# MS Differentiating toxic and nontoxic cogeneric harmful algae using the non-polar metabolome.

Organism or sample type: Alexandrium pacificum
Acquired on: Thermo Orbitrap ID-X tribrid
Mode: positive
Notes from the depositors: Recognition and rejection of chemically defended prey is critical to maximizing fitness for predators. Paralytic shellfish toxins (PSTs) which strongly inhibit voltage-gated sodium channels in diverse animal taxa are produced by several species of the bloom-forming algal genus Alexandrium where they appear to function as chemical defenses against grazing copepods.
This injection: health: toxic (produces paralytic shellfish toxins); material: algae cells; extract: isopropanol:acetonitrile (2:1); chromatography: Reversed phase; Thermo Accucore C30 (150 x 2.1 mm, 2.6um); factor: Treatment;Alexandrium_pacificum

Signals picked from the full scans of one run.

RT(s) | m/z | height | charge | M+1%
521 | 994.880 | 7.0e6 | 1 | 68
521 | 929.757 | 6.9e6 | 1 | 70
521 | 958.880 | 5.3e6 | 1 | 63
521 | 1008.895 | 4.8e6 | 1 | 71
521 | 974.817 | 4.8e6 | 1 | 77
522 | 898.786 | 3.6e6 | 1 | 57
525 | 1002.848 | 1.5e7 | 1 | 76
526 | 976.833 | 1.5e7 | 1 | 71
527 | 714.619 | 1.5e7 | 1 | 53
527 | 1168.948 | 3.8e6 | 1 | 91
528 | 1411.204 | 5.3e6 | 1 | 104
531 | 900.802 | 7.3e6 | 1 | 63
531 | 881.757 | 5.8e6 | 1 | 69
532 | 960.895 | 6.3e6 | 1 | 65
532 | 876.802 | 1.1e8 | 1 | 61
532 | 946.880 | 9.1e6 | 1 | 69
532 | 1709.554 | 4.7e6 | 1 | 112
533 | 882.791 | 1.9e7 | 1 | 66
533 | 934.880 | 1.3e7 | 1 | 71
533 | 855.741 | 1.0e7 | - | -
533 | 850.786 | 2.0e8 | 1 | 59
533 | 920.864 | 2.0e7 | 1 | 68
533 | 832.776 | 5.8e6 | 1 | 56
533 | 1683.538 | 5.2e6 | 1 | 109
535 | 824.771 | 3.7e7 | 1 | 61
535 | 856.744 | 6.4e6 | 1 | 31
535 | 894.848 | 5.0e6 | 1 | 58
535 | 886.822 | 4.6e6 | 1 | 65
536 | 936.838 | 1.1e7 | 1 | 67
536 | 1120.948 | 4.4e6 | 1 | 82
536 | 1171.967 | 5.7e6 | - | -
538 | 1170.963 | 7.1e6 | - | -
546 | 978.848 | 1.1e7 | 1 | 71
546 | 902.817 | 2.8e7 | 1 | 64
547 | 952.833 | 4.4e7 | 1 | 66
547 | 957.788 | 5.0e6 | 1 | 66
547 | 1196.979 | 4.3e6 | 1 | 89
549 | 782.760 | 4.6e6 | 1 | 56
550 | 1004.864 | 3.9e6 | 1 | 67
552 | 1054.880 | 4.9e6 | 1 | 74
554 | 756.666 | 8.6e6 | 1 | 59
554 | 1495.298 | 3.8e6 | 1 | 122
558 | 878.818 | 9.7e7 | 1 | 61
558 | 948.896 | 8.7e6 | 1 | 71
558 | 883.772 | 7.0e6 | 1 | 66
558 | 962.911 | 6.8e6 | 1 | 62
558 | 852.802 | 1.7e7 | 1 | 62
558 | 1030.880 | 5.0e6 | 1 | 70
560 | 1006.895 | 8.2e6 | 1 | 73
561 | 904.833 | 1.1e7 | 1 | 63
561 | 794.681 | 3.9e6 | 1 | 62
562 | 1122.964 | 4.8e6 | 1 | 78
565 | 1124.979 | 7.8e6 | 1 | 89
565 | 980.864 | 1.6e7 | 1 | 76
565 | 930.849 | 1.5e7 | 1 | 63
565 | 836.807 | 8.3e6 | 1 | 56
565 | 1177.010 | 4.4e6 | 1 | 80
566 | 890.854 | 5.7e6 | 1 | 65
567 | 810.791 | 1.0e7 | 1 | 59
567 | 864.838 | 5.2e6 | 1 | 66
567 | 1032.896 | 4.7e6 | 1 | 70
568 | 1150.995 | 7.2e6 | 1 | 85
569 | 956.864 | 8.2e6 | 1 | 65
570 | 906.849 | 5.1e7 | 1 | 63
570 | 976.927 | 4.5e6 | 1 | 67
571 | 880.833 | 1.1e7 | 1 | 64
572 | 932.864 | 4.4e6 | 1 | 64
573 | 391.284 | 7.8e6 | 1 | 29
573 | 836.728 | 3.7e6 | 1 | 62
575 | 1008.895 | 4.2e7 | 1 | 70
575 | 958.880 | 2.8e7 | 1 | 68
575 | 1034.911 | 9.0e6 | 1 | 69
580 | 934.880 | 2.0e7 | 1 | 68
580 | 908.864 | 8.3e6 | 1 | 57
581 | 960.895 | 6.1e6 | 1 | 65
588 | 962.911 | 2.3e7 | 1 | 67
596 | 478.389 | 9.6e6 | 1 | 32
638 | 492.405 | 4.7e6 | - | -
693 | 413.266 | 3.6e6 | - | -
